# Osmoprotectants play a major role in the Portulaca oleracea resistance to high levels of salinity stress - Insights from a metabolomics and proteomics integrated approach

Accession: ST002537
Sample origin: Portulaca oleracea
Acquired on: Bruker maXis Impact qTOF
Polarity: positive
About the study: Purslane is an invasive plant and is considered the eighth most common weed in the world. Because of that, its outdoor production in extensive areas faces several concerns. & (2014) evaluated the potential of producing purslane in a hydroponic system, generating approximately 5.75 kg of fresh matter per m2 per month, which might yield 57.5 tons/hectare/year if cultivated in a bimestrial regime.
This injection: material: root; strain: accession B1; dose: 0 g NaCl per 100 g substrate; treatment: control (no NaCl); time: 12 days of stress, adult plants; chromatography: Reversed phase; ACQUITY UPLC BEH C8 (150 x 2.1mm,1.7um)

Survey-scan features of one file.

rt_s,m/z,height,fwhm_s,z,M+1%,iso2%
4,839.3,7.7e3,1,-,-,-
4,689.2,5.9e3,2,1,68,-
4,365.3,3.3e3,2,-,-,-
4,493.3,2.5e3,2,-,-,-
5,301.1,4.6e4,2,1,20,-
5,413.3,2.4e4,2,1,29,7
5,199.1,1.8e4,4,-,-,-
5,550.6,7.7e3,2,-,-,-
5,441.3,6.0e3,2,1,41,-
5,360.3,5.8e3,2,1,29,-
5,271.2,5.4e3,2,-,-,-
5,271.0,4.1e3,4,-,-,-
5,325.2,3.2e3,2,-,-,-
5,691.2,3.1e3,2,1,63,-
5,591.5,2.9e3,2,-,-,-
5,339.3,2.9e3,2,-,-,-
5,340.4,2.8e3,2,-,-,-
5,523.6,2.7e3,2,-,-,-
5,449.3,2.5e3,1,-,-,-
5,159.0,1.0e5,3,-,-,-
5,368.4,1.3e4,2,1,28,-
5,284.3,9.4e3,2,-,-,-
5,329.2,8.5e3,2,1,27,-
5,353.3,6.4e3,2,1,32,-
5,315.2,6.1e3,2,-,-,-
5,261.1,4.6e3,2,-,-,-
5,470.3,3.7e3,2,-,-,-
5,217.1,3.6e3,2,-,-,-
5,178.1,3.5e3,3,-,-,-
5,227.0,8.5e5,3,1,3,1
5,91.0,1.3e5,3,1,1,-
5,838.8,8.3e4,4,1,16,5
5,703.4,3.2e3,3,-,-,-
5,173.1,2.5e3,2,-,-,-
6,362.9,2.7e5,3,1,4,2
6,430.9,2.6e5,4,1,6,2
6,566.9,1.0e5,4,1,9,4
6,702.9,1.0e5,3,1,11,5
6,498.9,9.5e4,4,1,8,3
6,770.9,8.8e4,4,1,13,-
